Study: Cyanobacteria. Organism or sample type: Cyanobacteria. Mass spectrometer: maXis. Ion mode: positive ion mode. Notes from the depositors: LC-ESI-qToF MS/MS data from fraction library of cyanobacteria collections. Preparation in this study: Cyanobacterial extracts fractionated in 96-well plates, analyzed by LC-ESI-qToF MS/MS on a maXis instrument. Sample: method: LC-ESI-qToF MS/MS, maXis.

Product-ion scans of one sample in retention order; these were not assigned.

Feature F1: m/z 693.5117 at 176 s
mz=105.068 int=10; mz=160.112 int=10; mz=262.135 int=11; mz=276.053 int=13
mz=289.115 int=10; mz=296.994 int=10; mz=301.224 int=10; mz=314.170 int=10
mz=317.243 int=11; mz=347.164 int=10; mz=350.186 int=12; mz=373.208 int=11
mz=374.151 int=10; mz=377.128 int=12; mz=381.251 int=10; mz=396.159 int=10
mz=437.232 int=13; mz=443.155 int=12; mz=445.076 int=10; mz=449.756 int=11
mz=481.263 int=100; mz=482.261 int=35; mz=483.217 int=10; mz=483.264 int=12
mz=521.035 int=10; mz=529.293 int=10; mz=566.822 int=10; mz=614.553 int=13
mz=621.955 int=11; mz=626.479 int=13; mz=630.890 int=10; mz=655.166 int=12
mz=662.435 int=10; mz=684.348 int=10; mz=690.367 int=14; mz=691.327 int=18

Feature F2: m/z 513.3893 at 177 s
mz=153.103 int=6; mz=195.993 int=5; mz=239.085 int=5; mz=248.153 int=5
mz=249.114 int=5; mz=256.053 int=6; mz=261.130 int=15; mz=283.175 int=12
mz=284.188 int=7; mz=290.091 int=5; mz=296.114 int=5; mz=297.180 int=5
mz=303.135 int=5; mz=305.156 int=100; mz=306.154 int=6; mz=309.318 int=5
mz=313.150 int=7; mz=349.180 int=7; mz=372.156 int=5; mz=376.831 int=5
mz=377.233 int=6; mz=393.210 int=27; mz=394.212 int=11; mz=400.691 int=5
mz=403.237 int=5; mz=413.733 int=7; mz=433.109 int=6; mz=435.198 int=8
mz=439.752 int=5; mz=448.146 int=6; mz=467.223 int=7; mz=494.165 int=5
mz=495.278 int=7; mz=510.301 int=5; mz=510.932 int=7; mz=511.242 int=9

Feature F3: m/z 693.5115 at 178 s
mz=147.101 int=11; mz=179.016 int=11; mz=202.159 int=11; mz=240.185 int=12
mz=281.182 int=14; mz=333.110 int=11; mz=357.342 int=12; mz=361.167 int=11
mz=369.112 int=10; mz=373.231 int=11; mz=375.172 int=13; mz=377.179 int=12
mz=392.090 int=13; mz=395.146 int=12; mz=437.237 int=34; mz=441.097 int=11
mz=451.166 int=11; mz=460.262 int=11; mz=472.194 int=11; mz=481.261 int=100
mz=482.265 int=20; mz=495.094 int=11; mz=530.150 int=11; mz=547.183 int=13
mz=557.166 int=13; mz=583.396 int=11; mz=584.199 int=11; mz=597.107 int=12
mz=598.187 int=11; mz=628.159 int=10; mz=631.455 int=11; mz=661.307 int=14
mz=685.995 int=11; mz=689.386 int=15; mz=690.368 int=14; mz=691.332 int=38

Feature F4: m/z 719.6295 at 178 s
mz=138.093 int=73; mz=154.118 int=49; mz=156.106 int=35; mz=187.155 int=36
mz=188.123 int=30; mz=214.161 int=34; mz=225.141 int=29; mz=246.770 int=33
mz=282.304 int=31; mz=296.176 int=29; mz=322.164 int=62; mz=336.178 int=100
mz=337.188 int=44; mz=338.239 int=29; mz=353.269 int=32; mz=369.234 int=31
mz=387.184 int=32; mz=439.135 int=32; mz=444.231 int=52; mz=456.313 int=32
mz=456.777 int=39; mz=458.259 int=44; mz=481.260 int=57; mz=500.719 int=31
mz=507.304 int=55; mz=515.158 int=32; mz=521.320 int=63; mz=539.380 int=52
mz=597.525 int=29; mz=617.305 int=36; mz=641.294 int=34; mz=687.436 int=73
mz=688.430 int=52; mz=689.452 int=34; mz=700.387 int=29; mz=708.319 int=29

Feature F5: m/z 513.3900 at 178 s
mz=89.064 int=7; mz=107.083 int=7; mz=133.087 int=8; mz=136.127 int=8
mz=145.095 int=8; mz=156.089 int=7; mz=169.075 int=7; mz=183.132 int=7
mz=187.103 int=8; mz=189.038 int=8; mz=189.134 int=7; mz=213.093 int=7
mz=214.983 int=8; mz=223.094 int=7; mz=240.101 int=7; mz=261.129 int=7
mz=267.134 int=8; mz=273.270 int=8; mz=276.943 int=7; mz=283.174 int=18
mz=284.176 int=11; mz=304.139 int=7; mz=305.157 int=100; mz=380.199 int=8
mz=386.202 int=7; mz=393.206 int=74; mz=393.293 int=8; mz=395.664 int=8
mz=411.204 int=20; mz=420.166 int=8; mz=430.999 int=8; mz=467.232 int=13
mz=479.243 int=7; mz=497.308 int=8; mz=511.267 int=16; mz=511.307 int=8

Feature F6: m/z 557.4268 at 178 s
mz=85.967 int=5; mz=154.129 int=5; mz=173.128 int=5; mz=181.051 int=5
mz=199.067 int=4; mz=225.096 int=6; mz=226.972 int=5; mz=229.994 int=5
mz=246.115 int=5; mz=278.881 int=4; mz=280.198 int=5; mz=294.076 int=5
mz=300.158 int=5; mz=305.155 int=14; mz=327.196 int=6; mz=328.215 int=5
mz=330.106 int=6; mz=338.020 int=5; mz=349.183 int=100; mz=350.189 int=11
mz=359.203 int=5; mz=361.182 int=5; mz=405.714 int=5; mz=412.722 int=6
mz=427.232 int=6; mz=437.239 int=14; mz=489.667 int=5; mz=512.260 int=7
mz=519.474 int=4; mz=519.723 int=5; mz=525.260 int=5; mz=528.492 int=5
mz=532.196 int=5; mz=538.212 int=5; mz=553.836 int=5; mz=555.291 int=8

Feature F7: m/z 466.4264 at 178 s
mz=80.971 int=14; mz=137.050 int=15; mz=145.098 int=24; mz=156.087 int=15
mz=199.148 int=27; mz=200.152 int=14; mz=209.129 int=17; mz=211.150 int=20
mz=213.088 int=24; mz=227.143 int=26; mz=228.082 int=15; mz=239.143 int=21
mz=239.176 int=16; mz=241.201 int=14; mz=254.192 int=21; mz=257.193 int=15
mz=275.161 int=13; mz=319.240 int=17; mz=331.168 int=19; mz=337.249 int=32
mz=338.257 int=18; mz=349.185 int=66; mz=350.190 int=15; mz=351.095 int=14
mz=358.257 int=15; mz=379.177 int=14; mz=412.285 int=91; mz=413.132 int=16
mz=413.286 int=31; mz=415.142 int=15; mz=423.196 int=25; mz=424.199 int=15
mz=430.292 int=100; mz=431.297 int=42; mz=433.154 int=14; mz=448.306 int=20

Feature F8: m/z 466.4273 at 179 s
mz=119.084 int=8; mz=135.084 int=6; mz=145.097 int=8; mz=158.082 int=6
mz=169.100 int=14; mz=171.113 int=8; mz=189.170 int=7; mz=199.148 int=10
mz=201.167 int=6; mz=202.170 int=6; mz=209.134 int=9; mz=211.144 int=8
mz=227.146 int=7; mz=239.148 int=8; mz=254.117 int=6; mz=295.202 int=8
mz=305.159 int=9; mz=310.106 int=6; mz=316.187 int=8; mz=319.241 int=13
mz=337.249 int=24; mz=338.255 int=9; mz=349.179 int=11; mz=385.146 int=7
mz=412.283 int=100; mz=413.286 int=41; mz=414.289 int=9; mz=423.207 int=20
mz=430.295 int=66; mz=431.297 int=21; mz=432.300 int=9; mz=448.305 int=14
mz=449.307 int=10; mz=450.248 int=6; mz=458.176 int=6; mz=463.294 int=7

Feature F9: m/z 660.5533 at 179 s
mz=116.069 int=31; mz=126.058 int=35; mz=132.105 int=29; mz=163.151 int=29
mz=177.104 int=30; mz=188.142 int=41; mz=191.027 int=29; mz=200.121 int=33
mz=213.021 int=34; mz=215.085 int=29; mz=228.155 int=53; mz=265.166 int=36
mz=275.092 int=29; mz=279.170 int=29; mz=313.241 int=54; mz=313.278 int=33
mz=340.259 int=35; mz=341.242 int=67; mz=349.118 int=32; mz=349.191 int=85
mz=369.278 int=31; mz=370.273 int=55; mz=373.331 int=29; mz=398.261 int=100
mz=437.237 int=33; mz=446.756 int=37; mz=448.011 int=29; mz=483.222 int=33
mz=484.232 int=29; mz=522.080 int=29; mz=523.285 int=35; mz=569.070 int=29
mz=571.037 int=33; mz=580.798 int=38; mz=613.324 int=52; mz=658.395 int=44

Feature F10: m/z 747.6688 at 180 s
mz=100.110 int=42; mz=148.926 int=25; mz=154.125 int=23; mz=157.087 int=23
mz=170.116 int=26; mz=195.122 int=24; mz=227.998 int=23; mz=280.179 int=28
mz=287.068 int=29; mz=299.193 int=25; mz=305.157 int=33; mz=310.193 int=32
mz=327.162 int=24; mz=336.176 int=100; mz=337.182 int=23; mz=342.225 int=23
mz=345.162 int=23; mz=367.163 int=27; mz=383.165 int=42; mz=458.250 int=66
mz=459.249 int=41; mz=482.261 int=25; mz=484.664 int=25; mz=488.294 int=30
mz=554.215 int=29; mz=567.414 int=32; mz=568.197 int=26; mz=575.754 int=28
mz=577.714 int=29; mz=589.032 int=27; mz=651.168 int=31; mz=662.059 int=23
mz=687.245 int=23; mz=715.474 int=45; mz=716.463 int=41; mz=729.350 int=25

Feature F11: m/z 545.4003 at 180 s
mz=115.021 int=7; mz=138.065 int=7; mz=147.879 int=7; mz=150.885 int=8
mz=161.058 int=7; mz=176.107 int=7; mz=181.128 int=7; mz=199.112 int=8
mz=226.091 int=7; mz=228.166 int=9; mz=235.053 int=8; mz=272.146 int=7
mz=273.184 int=7; mz=274.037 int=7; mz=298.141 int=7; mz=305.155 int=100
mz=306.160 int=33; mz=308.147 int=7; mz=315.197 int=8; mz=323.880 int=7
mz=326.147 int=8; mz=343.113 int=7; mz=356.680 int=7; mz=379.171 int=7
mz=393.221 int=11; mz=405.722 int=11; mz=423.201 int=14; mz=437.237 int=17
mz=446.029 int=7; mz=462.780 int=7; mz=489.486 int=7; mz=501.276 int=7
mz=507.497 int=9; mz=512.246 int=9; mz=543.093 int=7; mz=543.287 int=23

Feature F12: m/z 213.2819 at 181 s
mz=95.045 int=65; mz=105.062 int=47; mz=107.087 int=65; mz=119.051 int=54
mz=130.157 int=52; mz=131.158 int=49; mz=135.054 int=49; mz=135.114 int=49
mz=137.892 int=51; mz=148.116 int=58; mz=151.146 int=44; mz=157.170 int=51
mz=158.104 int=64; mz=161.053 int=72; mz=172.079 int=57; mz=173.130 int=44
mz=177.099 int=57; mz=185.086 int=74; mz=186.092 int=56; mz=192.074 int=63
mz=193.104 int=77; mz=197.061 int=57; mz=201.083 int=67; mz=204.067 int=68
mz=210.097 int=100

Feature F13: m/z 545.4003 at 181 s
mz=115.040 int=3; mz=121.103 int=3; mz=122.073 int=3; mz=147.028 int=3
mz=216.128 int=4; mz=261.126 int=5; mz=275.102 int=4; mz=277.102 int=3
mz=289.176 int=3; mz=305.155 int=100; mz=305.209 int=3; mz=306.160 int=18
mz=308.168 int=3; mz=310.099 int=4; mz=311.116 int=3; mz=331.191 int=3
mz=336.127 int=3; mz=368.082 int=3; mz=391.196 int=4; mz=400.145 int=4
mz=404.140 int=3; mz=411.198 int=5; mz=414.717 int=3; mz=419.721 int=4
mz=420.214 int=3; mz=421.746 int=3; mz=437.240 int=3; mz=441.205 int=3
mz=465.193 int=4; mz=506.256 int=3; mz=511.250 int=5; mz=519.718 int=3
mz=534.364 int=4; mz=543.268 int=4; mz=543.320 int=7; mz=543.395 int=3

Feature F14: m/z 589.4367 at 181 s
mz=113.072 int=3; mz=177.112 int=3; mz=181.978 int=3; mz=213.164 int=3
mz=216.117 int=3; mz=225.122 int=3; mz=241.101 int=3; mz=261.131 int=3
mz=273.197 int=3; mz=290.206 int=3; mz=295.152 int=3; mz=305.171 int=4
mz=308.709 int=3; mz=323.121 int=3; mz=349.182 int=100; mz=350.185 int=11
mz=351.190 int=4; mz=372.209 int=3; mz=373.170 int=3; mz=381.002 int=3
mz=409.204 int=3; mz=431.247 int=3; mz=467.226 int=3; mz=474.272 int=3
mz=484.204 int=3; mz=492.268 int=3; mz=493.783 int=3; mz=504.262 int=3
mz=559.295 int=3; mz=571.322 int=3; mz=585.970 int=3; mz=586.202 int=3
mz=587.197 int=4; mz=587.283 int=6; mz=587.320 int=5; mz=587.705 int=3

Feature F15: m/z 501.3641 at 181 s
mz=114.109 int=4; mz=152.073 int=4; mz=165.088 int=4; mz=170.943 int=4
mz=217.057 int=4; mz=217.100 int=4; mz=246.080 int=4; mz=247.108 int=5
mz=249.127 int=4; mz=250.029 int=4; mz=251.157 int=4; mz=261.129 int=100
mz=261.810 int=4; mz=262.135 int=22; mz=268.090 int=5; mz=293.190 int=5
mz=315.127 int=4; mz=350.111 int=4; mz=350.182 int=4; mz=358.132 int=4
mz=361.197 int=4; mz=362.730 int=5; mz=367.266 int=4; mz=379.171 int=9
mz=393.211 int=12; mz=394.218 int=5; mz=418.031 int=4; mz=425.038 int=5
mz=425.161 int=4; mz=460.804 int=5; mz=486.975 int=5; mz=490.781 int=4
mz=497.274 int=5; mz=499.249 int=25; mz=499.288 int=17; mz=499.356 int=8

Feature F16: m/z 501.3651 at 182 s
mz=71.103 int=5; mz=147.035 int=4; mz=152.048 int=4; mz=176.980 int=5
mz=185.837 int=4; mz=205.101 int=4; mz=241.074 int=4; mz=252.992 int=4
mz=261.130 int=100; mz=261.178 int=4; mz=262.135 int=16; mz=265.163 int=4
mz=266.185 int=4; mz=295.128 int=4; mz=302.137 int=4; mz=309.227 int=4
mz=349.159 int=4; mz=367.222 int=4; mz=378.238 int=4; mz=380.187 int=5
mz=382.231 int=4; mz=392.666 int=4; mz=393.207 int=10; mz=394.240 int=4
mz=395.743 int=4; mz=402.282 int=4; mz=421.975 int=4; mz=430.755 int=5
mz=460.715 int=5; mz=464.331 int=5; mz=465.365 int=5; mz=467.225 int=4
mz=477.049 int=4; mz=484.324 int=4; mz=486.238 int=4; mz=499.281 int=21

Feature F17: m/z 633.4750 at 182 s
mz=159.117 int=4; mz=187.117 int=5; mz=231.037 int=4; mz=252.145 int=4
mz=254.222 int=4; mz=269.297 int=5; mz=284.092 int=4; mz=301.739 int=5
mz=303.186 int=4; mz=305.169 int=5; mz=320.131 int=4; mz=339.202 int=4
mz=347.176 int=4; mz=349.182 int=12; mz=350.197 int=4; mz=367.174 int=4
mz=371.235 int=4; mz=381.718 int=4; mz=393.210 int=100; mz=394.211 int=21
mz=395.219 int=4; mz=412.278 int=4; mz=428.133 int=4; mz=453.207 int=4
mz=467.226 int=5; mz=475.035 int=4; mz=499.272 int=7; mz=507.981 int=4
mz=517.303 int=4; mz=524.402 int=4; mz=530.155 int=5; mz=534.047 int=5
mz=554.168 int=4; mz=565.757 int=4; mz=566.766 int=4; mz=631.258 int=5

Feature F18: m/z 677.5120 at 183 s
mz=75.032 int=7; mz=100.115 int=9; mz=117.040 int=7; mz=171.071 int=6
mz=195.080 int=6; mz=221.095 int=6; mz=293.112 int=8; mz=306.161 int=7
mz=331.869 int=7; mz=355.257 int=6; mz=356.102 int=6; mz=362.128 int=8
mz=363.204 int=7; mz=363.246 int=7; mz=366.667 int=7; mz=398.273 int=6
mz=399.274 int=6; mz=412.266 int=11; mz=431.297 int=6; mz=437.236 int=100
mz=438.076 int=7; mz=438.240 int=25; mz=441.205 int=9; mz=474.749 int=7
mz=479.317 int=8; mz=515.133 int=8; mz=529.197 int=7; mz=532.567 int=7
mz=540.273 int=7; mz=563.048 int=7; mz=643.417 int=6; mz=646.632 int=7
mz=657.781 int=6; mz=674.414 int=9; mz=674.876 int=9; mz=675.410 int=15

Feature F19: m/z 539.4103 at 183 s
mz=89.060 int=23; mz=135.077 int=23; mz=171.066 int=32; mz=184.043 int=23
mz=199.151 int=23; mz=200.107 int=26; mz=204.107 int=33; mz=207.840 int=23
mz=225.096 int=31; mz=260.254 int=25; mz=271.165 int=23; mz=283.173 int=39
mz=290.172 int=27; mz=327.204 int=33; mz=348.215 int=39; mz=349.113 int=23
mz=349.183 int=100; mz=350.183 int=31; mz=360.076 int=24; mz=371.216 int=24
mz=393.207 int=75; mz=404.096 int=26; mz=419.196 int=23; mz=437.204 int=24
mz=464.151 int=24; mz=464.691 int=25; mz=466.319 int=27; mz=467.225 int=56
mz=487.300 int=23; mz=492.273 int=29; mz=499.291 int=35; mz=501.273 int=24
mz=507.251 int=23; mz=518.250 int=26; mz=536.249 int=27; mz=537.265 int=89

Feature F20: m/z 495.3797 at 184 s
mz=105.068 int=8; mz=124.077 int=8; mz=146.122 int=9; mz=156.072 int=9
mz=158.944 int=8; mz=160.972 int=8; mz=163.014 int=9; mz=173.943 int=8
mz=175.084 int=8; mz=223.124 int=8; mz=229.109 int=9; mz=239.143 int=15
mz=261.115 int=8; mz=267.700 int=8; mz=271.149 int=8; mz=276.189 int=8
mz=288.936 int=8; mz=292.141 int=9; mz=305.155 int=100; mz=306.157 int=13
mz=307.154 int=8; mz=325.096 int=8; mz=339.137 int=8; mz=340.053 int=9
mz=340.876 int=8; mz=349.182 int=17; mz=367.243 int=8; mz=376.047 int=9
mz=382.663 int=9; mz=390.209 int=8; mz=393.219 int=11; mz=423.195 int=15
mz=458.271 int=8; mz=478.084 int=9; mz=493.245 int=9; mz=493.280 int=14

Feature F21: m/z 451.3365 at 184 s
mz=112.057 int=31; mz=113.030 int=28; mz=136.062 int=30; mz=156.074 int=58
mz=168.098 int=31; mz=182.040 int=31; mz=197.221 int=29; mz=199.033 int=31
mz=201.124 int=31; mz=203.008 int=28; mz=217.086 int=29; mz=233.141 int=30
mz=235.092 int=28; mz=238.888 int=31; mz=261.129 int=100; mz=261.170 int=37
mz=262.143 int=29; mz=262.761 int=28; mz=263.087 int=28; mz=283.177 int=29
mz=284.955 int=29; mz=305.157 int=54; mz=314.986 int=29; mz=318.257 int=29
mz=347.224 int=28; mz=352.047 int=31; mz=361.111 int=32; mz=381.306 int=28
mz=393.150 int=30; mz=408.207 int=28; mz=418.239 int=37; mz=426.224 int=28
mz=448.260 int=62; mz=449.220 int=31; mz=449.281 int=28; mz=449.702 int=31

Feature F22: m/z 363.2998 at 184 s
mz=97.101 int=65; mz=131.092 int=64; mz=134.977 int=54; mz=143.109 int=84
mz=149.060 int=65; mz=151.074 int=58; mz=169.082 int=62; mz=170.110 int=54
mz=175.047 int=62; mz=189.129 int=74; mz=195.080 int=58; mz=233.116 int=59
mz=242.125 int=60; mz=247.092 int=57; mz=251.728 int=64; mz=252.088 int=60
mz=253.078 int=60; mz=258.111 int=60; mz=260.065 int=72; mz=284.112 int=59
mz=289.149 int=100; mz=289.183 int=56; mz=292.213 int=58; mz=299.207 int=74
mz=303.200 int=70; mz=313.106 int=59; mz=325.695 int=57; mz=332.126 int=56
mz=334.160 int=62; mz=341.824 int=60; mz=346.213 int=60; mz=352.159 int=59
mz=354.699 int=59; mz=355.696 int=63; mz=361.165 int=93; mz=361.196 int=81

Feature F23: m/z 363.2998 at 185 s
mz=111.084 int=84; mz=126.020 int=61; mz=133.059 int=69; mz=135.095 int=61
mz=136.966 int=58; mz=149.021 int=56; mz=155.081 int=65; mz=163.110 int=56
mz=163.131 int=56; mz=175.076 int=65; mz=186.185 int=53; mz=199.075 int=55
mz=244.021 int=61; mz=245.182 int=66; mz=258.191 int=62; mz=267.703 int=58
mz=267.886 int=65; mz=277.119 int=57; mz=293.146 int=52; mz=294.992 int=55
mz=296.104 int=82; mz=297.122 int=52; mz=301.166 int=64; mz=303.196 int=62
mz=305.161 int=57; mz=306.034 int=52; mz=327.130 int=100; mz=329.134 int=60
mz=344.763 int=61; mz=345.204 int=56; mz=351.122 int=57; mz=351.226 int=56
mz=353.153 int=65; mz=361.153 int=97; mz=361.292 int=58

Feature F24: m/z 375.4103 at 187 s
mz=115.036 int=7; mz=136.076 int=6; mz=142.076 int=6; mz=147.113 int=6
mz=149.091 int=5; mz=153.071 int=6; mz=159.082 int=7; mz=167.084 int=7
mz=169.023 int=7; mz=170.117 int=11; mz=172.171 int=7; mz=173.039 int=7
mz=189.123 int=6; mz=191.033 int=6; mz=193.068 int=6; mz=193.140 int=6
mz=196.102 int=5; mz=212.055 int=6; mz=226.213 int=5; mz=257.022 int=6
mz=263.132 int=6; mz=268.091 int=5; mz=270.240 int=100; mz=271.245 int=23
mz=272.245 int=6; mz=281.079 int=5; mz=290.148 int=6; mz=300.093 int=6
mz=306.117 int=7; mz=311.074 int=7; mz=331.217 int=6; mz=335.140 int=6
mz=342.167 int=6; mz=353.819 int=7; mz=355.963 int=5; mz=373.194 int=9

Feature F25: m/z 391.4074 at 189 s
mz=100.108 int=7; mz=131.007 int=7; mz=134.091 int=7; mz=151.074 int=10
mz=154.126 int=7; mz=188.049 int=7; mz=189.055 int=7; mz=189.126 int=10
mz=198.113 int=7; mz=211.019 int=7; mz=216.149 int=7; mz=221.080 int=7
mz=221.101 int=9; mz=227.121 int=8; mz=227.181 int=7; mz=230.127 int=7
mz=241.009 int=8; mz=244.120 int=8; mz=247.218 int=7; mz=253.141 int=8
mz=267.088 int=7; mz=270.242 int=100; mz=270.281 int=8; mz=270.857 int=9
mz=271.246 int=32; mz=272.015 int=7; mz=285.059 int=7; mz=297.080 int=8
mz=304.882 int=8; mz=307.117 int=7; mz=311.102 int=8; mz=336.171 int=9
mz=361.220 int=8; mz=371.226 int=8; mz=373.274 int=7; mz=376.217 int=8

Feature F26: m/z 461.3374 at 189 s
mz=130.084 int=5; mz=133.086 int=5; mz=135.077 int=5; mz=147.047 int=5
mz=147.117 int=5; mz=155.056 int=5; mz=178.009 int=5; mz=221.148 int=5
mz=226.175 int=5; mz=227.100 int=8; mz=251.056 int=6; mz=255.200 int=5
mz=261.971 int=6; mz=267.218 int=5; mz=274.182 int=5; mz=306.138 int=5
mz=332.786 int=5; mz=343.260 int=5; mz=351.237 int=6; mz=359.090 int=5
mz=381.184 int=5; mz=393.227 int=5; mz=396.103 int=5; mz=403.696 int=5
mz=404.248 int=5; mz=417.258 int=6; mz=423.140 int=7; mz=423.237 int=7
mz=424.205 int=5; mz=425.251 int=100; mz=426.254 int=50; mz=427.257 int=10
mz=435.518 int=6; mz=450.732 int=5; mz=451.552 int=5; mz=459.169 int=8

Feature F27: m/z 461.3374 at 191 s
mz=207.175 int=3; mz=215.115 int=2; mz=249.039 int=2; mz=298.034 int=2
mz=341.148 int=2; mz=348.724 int=2; mz=362.180 int=2; mz=364.198 int=2
mz=372.248 int=2; mz=375.137 int=2; mz=385.194 int=2; mz=393.316 int=2
mz=407.243 int=5; mz=421.229 int=3; mz=423.239 int=2; mz=425.251 int=100
mz=426.252 int=26; mz=427.254 int=3; mz=428.260 int=4; mz=441.222 int=6
mz=444.200 int=3; mz=459.128 int=3; mz=459.219 int=3

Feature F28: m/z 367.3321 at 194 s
mz=46.000 int=21; mz=114.116 int=22; mz=181.008 int=17; mz=183.075 int=17
mz=191.096 int=16; mz=199.075 int=18; mz=211.097 int=17; mz=211.942 int=26
mz=218.058 int=21; mz=223.094 int=16; mz=226.013 int=17; mz=253.116 int=17
mz=257.050 int=17; mz=268.126 int=17; mz=269.984 int=18; mz=270.239 int=16
mz=271.172 int=20; mz=275.202 int=21; mz=276.119 int=19; mz=277.984 int=22
mz=281.062 int=17; mz=292.056 int=19; mz=293.722 int=21; mz=294.216 int=38
mz=299.066 int=22; mz=302.071 int=17; mz=306.072 int=17; mz=309.119 int=17
mz=310.944 int=23; mz=311.179 int=18; mz=311.253 int=22; mz=326.165 int=22
mz=327.234 int=19; mz=327.731 int=18; mz=329.184 int=17; mz=365.230 int=100

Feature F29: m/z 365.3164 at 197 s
mz=133.099 int=14; mz=146.937 int=13; mz=149.098 int=13; mz=156.933 int=13
mz=158.963 int=19; mz=159.069 int=12; mz=181.157 int=29; mz=193.214 int=14
mz=204.079 int=12; mz=220.099 int=12; mz=242.175 int=12; mz=243.012 int=15
mz=255.172 int=12; mz=262.248 int=14; mz=270.144 int=13; mz=273.199 int=12
mz=275.201 int=62; mz=285.106 int=12; mz=293.212 int=43; mz=294.251 int=12
mz=301.179 int=14; mz=306.170 int=35; mz=308.112 int=12; mz=309.178 int=12
mz=315.244 int=12; mz=327.173 int=14; mz=329.182 int=16; mz=331.193 int=29
mz=347.220 int=17; mz=349.963 int=14; mz=352.118 int=14; mz=352.163 int=14
mz=363.131 int=19; mz=363.172 int=18; mz=363.217 int=100; mz=363.730 int=14

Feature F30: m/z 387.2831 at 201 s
mz=115.070 int=10; mz=125.989 int=12; mz=142.071 int=9; mz=152.997 int=10
mz=163.075 int=10; mz=167.068 int=10; mz=179.003 int=10; mz=189.088 int=11
mz=203.148 int=9; mz=205.081 int=9; mz=208.061 int=9; mz=214.919 int=13
mz=229.202 int=11; mz=237.120 int=10; mz=244.132 int=17; mz=251.105 int=9
mz=256.088 int=9; mz=273.073 int=10; mz=279.130 int=9; mz=284.083 int=10
mz=300.962 int=12; mz=322.121 int=9; mz=334.084 int=9; mz=335.129 int=9
mz=348.186 int=10; mz=350.682 int=10; mz=351.213 int=100; mz=352.058 int=9
mz=352.219 int=30; mz=367.177 int=10; mz=370.182 int=10; mz=371.220 int=9
mz=384.187 int=11; mz=385.162 int=14; mz=385.242 int=11; mz=385.307 int=9

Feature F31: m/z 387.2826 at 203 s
mz=92.990 int=3; mz=97.073 int=3; mz=123.960 int=3; mz=150.055 int=3
mz=169.023 int=3; mz=173.083 int=3; mz=173.136 int=3; mz=181.122 int=4
mz=218.184 int=3; mz=226.115 int=3; mz=231.906 int=3; mz=234.129 int=3
mz=247.143 int=4; mz=251.103 int=3; mz=273.060 int=3; mz=274.123 int=3
mz=289.116 int=4; mz=307.198 int=3; mz=309.116 int=7; mz=312.128 int=3
mz=313.360 int=4; mz=320.081 int=3; mz=330.182 int=3; mz=338.152 int=4
mz=349.193 int=6; mz=351.214 int=100; mz=352.218 int=24; mz=353.199 int=8
mz=353.224 int=5; mz=359.149 int=3; mz=360.914 int=4; mz=380.145 int=3
mz=384.175 int=3; mz=385.149 int=3; mz=385.195 int=5; mz=385.321 int=4

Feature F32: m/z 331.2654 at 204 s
mz=57.079 int=21; mz=105.074 int=31; mz=107.085 int=20; mz=121.099 int=24
mz=135.072 int=20; mz=139.087 int=22; mz=144.044 int=25; mz=145.064 int=20
mz=147.116 int=21; mz=155.111 int=20; mz=161.131 int=39; mz=165.129 int=21
mz=179.101 int=20; mz=206.085 int=24; mz=230.059 int=100; mz=232.919 int=20
mz=239.177 int=35; mz=246.071 int=30; mz=259.183 int=21; mz=262.148 int=21
mz=263.119 int=22; mz=265.213 int=22; mz=268.110 int=31; mz=268.260 int=21
mz=273.188 int=20; mz=275.200 int=39; mz=276.057 int=20; mz=293.212 int=79
mz=294.036 int=22; mz=311.123 int=23; mz=311.179 int=21; mz=311.220 int=30
mz=313.229 int=30; mz=314.178 int=36; mz=323.916 int=27; mz=329.176 int=39

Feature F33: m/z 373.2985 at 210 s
mz=100.075 int=3; mz=112.019 int=3; mz=155.104 int=3; mz=161.096 int=3
mz=165.206 int=2; mz=206.154 int=3; mz=214.919 int=3; mz=232.925 int=3
mz=245.765 int=3; mz=263.129 int=4; mz=268.283 int=2; mz=275.158 int=3
mz=278.273 int=3; mz=278.947 int=3; mz=285.147 int=3; mz=296.943 int=3
mz=303.058 int=3; mz=309.199 int=3; mz=310.944 int=3; mz=314.174 int=2
mz=319.227 int=4; mz=320.160 int=2; mz=325.207 int=3; mz=333.084 int=2
mz=334.138 int=3; mz=337.074 int=3; mz=337.233 int=100; mz=338.237 int=24
mz=338.294 int=3; mz=339.244 int=7; mz=348.171 int=3; mz=352.696 int=3
mz=364.248 int=3; mz=371.162 int=3; mz=371.216 int=4; mz=371.266 int=3

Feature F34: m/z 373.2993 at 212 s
mz=75.934 int=10; mz=133.085 int=16; mz=142.990 int=10; mz=146.924 int=10
mz=149.018 int=9; mz=158.981 int=9; mz=193.201 int=9; mz=210.000 int=8
mz=214.919 int=11; mz=226.942 int=10; mz=236.924 int=8; mz=240.265 int=8
mz=249.922 int=8; mz=256.030 int=11; mz=257.028 int=8; mz=260.097 int=8
mz=267.062 int=9; mz=274.113 int=10; mz=279.133 int=8; mz=279.965 int=9
mz=280.092 int=9; mz=295.874 int=10; mz=301.138 int=8; mz=307.208 int=8
mz=324.948 int=8; mz=327.104 int=8; mz=334.156 int=9; mz=337.171 int=8
mz=337.235 int=100; mz=338.237 int=18; mz=352.697 int=8; mz=353.418 int=8
mz=355.194 int=9; mz=356.074 int=10; mz=356.197 int=15; mz=357.150 int=8

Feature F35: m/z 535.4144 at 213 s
mz=117.085 int=13; mz=133.088 int=16; mz=172.119 int=15; mz=179.146 int=13
mz=184.073 int=13; mz=186.932 int=19; mz=195.111 int=15; mz=197.061 int=14
mz=208.109 int=13; mz=256.037 int=13; mz=277.212 int=14; mz=279.150 int=13
mz=290.158 int=15; mz=295.104 int=13; mz=304.931 int=15; mz=322.117 int=13
mz=349.183 int=100; mz=349.260 int=13; mz=350.185 int=20; mz=361.174 int=14
mz=379.032 int=13; mz=415.261 int=14; mz=417.514 int=13; mz=417.954 int=13
mz=427.741 int=15; mz=445.996 int=16; mz=447.005 int=15; mz=449.260 int=13
mz=450.487 int=15; mz=469.728 int=16; mz=471.239 int=16; mz=497.273 int=18
mz=497.323 int=15; mz=499.446 int=13; mz=523.773 int=14; mz=525.783 int=18

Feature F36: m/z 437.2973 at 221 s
mz=107.050 int=53; mz=132.985 int=47; mz=176.020 int=56; mz=219.013 int=56
mz=226.950 int=51; mz=235.101 int=57; mz=237.159 int=63; mz=267.214 int=49
mz=268.113 int=47; mz=269.117 int=54; mz=288.252 int=57; mz=305.222 int=51
mz=316.098 int=48; mz=323.089 int=52; mz=327.190 int=61; mz=330.130 int=61
mz=350.133 int=48; mz=353.201 int=64; mz=355.155 int=56; mz=360.924 int=52
mz=362.210 int=53; mz=366.841 int=48; mz=369.033 int=54; mz=373.115 int=56
mz=383.106 int=60; mz=383.270 int=52; mz=388.143 int=61; mz=391.207 int=71
mz=405.180 int=55; mz=406.210 int=79; mz=407.145 int=55; mz=417.216 int=48
mz=421.218 int=60; mz=422.219 int=49; mz=423.240 int=100; mz=435.291 int=49

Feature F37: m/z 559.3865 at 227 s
mz=62.077 int=71; mz=95.086 int=58; mz=123.117 int=62; mz=139.152 int=51
mz=145.025 int=52; mz=213.120 int=51; mz=221.059 int=54; mz=223.046 int=59
mz=226.953 int=56; mz=256.874 int=58; mz=261.142 int=100; mz=271.998 int=67
mz=279.312 int=58; mz=298.302 int=65; mz=315.140 int=77; mz=325.149 int=63
mz=333.203 int=62; mz=333.247 int=58; mz=341.037 int=52; mz=363.109 int=51
mz=435.953 int=69; mz=437.184 int=54; mz=438.091 int=59; mz=461.072 int=52
mz=482.663 int=67; mz=491.781 int=62; mz=504.238 int=62; mz=510.702 int=52
mz=512.279 int=81; mz=514.310 int=58; mz=517.343 int=63; mz=528.490 int=54
mz=539.257 int=56; mz=556.369 int=57; mz=556.850 int=61; mz=557.357 int=81

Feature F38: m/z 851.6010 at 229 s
mz=119.083 int=6; mz=177.109 int=8; mz=188.142 int=7; mz=201.087 int=8
mz=235.122 int=6; mz=355.167 int=6; mz=389.933 int=6; mz=423.168 int=6
mz=433.269 int=7; mz=437.191 int=100; mz=438.201 int=24; mz=439.197 int=13
mz=466.236 int=7; mz=471.121 int=7; mz=477.266 int=7; mz=491.799 int=7
mz=519.223 int=6; mz=537.307 int=7; mz=545.089 int=6; mz=555.245 int=10
mz=559.236 int=7; mz=561.249 int=7; mz=595.137 int=6; mz=626.712 int=7
mz=633.276 int=7; mz=639.323 int=8; mz=742.754 int=7; mz=745.821 int=8
mz=774.891 int=6; mz=790.065 int=6; mz=791.632 int=6; mz=814.333 int=7
mz=823.359 int=6; mz=835.399 int=8; mz=847.562 int=7; mz=849.075 int=6

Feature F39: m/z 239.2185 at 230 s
mz=90.971 int=35; mz=97.863 int=43; mz=113.097 int=30; mz=137.920 int=38
mz=141.090 int=34; mz=141.124 int=36; mz=150.055 int=36; mz=152.085 int=33
mz=162.972 int=100; mz=162.995 int=37; mz=169.031 int=30; mz=180.984 int=64
mz=181.052 int=67; mz=182.994 int=32; mz=183.112 int=32; mz=186.793 int=34
mz=194.083 int=38; mz=194.949 int=30; mz=195.055 int=31; mz=195.937 int=38
mz=196.076 int=30; mz=197.031 int=38; mz=199.028 int=32; mz=199.062 int=81
mz=207.103 int=30; mz=213.114 int=33; mz=215.039 int=31; mz=215.129 int=40
mz=216.910 int=41; mz=217.045 int=42; mz=220.128 int=40; mz=230.229 int=35
mz=231.054 int=34; mz=236.137 int=30; mz=237.131 int=30; mz=237.187 int=33

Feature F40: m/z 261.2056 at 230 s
mz=89.066 int=37; mz=101.944 int=31; mz=133.028 int=36; mz=147.120 int=36
mz=148.084 int=37; mz=154.118 int=36; mz=155.982 int=40; mz=162.975 int=31
mz=167.034 int=31; mz=171.008 int=36; mz=178.981 int=38; mz=180.981 int=40
mz=181.049 int=100; mz=199.062 int=78; mz=201.087 int=30; mz=206.885 int=31
mz=217.084 int=31; mz=220.143 int=39; mz=221.059 int=38; mz=222.069 int=35
mz=222.111 int=36; mz=228.094 int=32; mz=229.108 int=38; mz=233.186 int=31
mz=242.106 int=36; mz=259.278 int=46
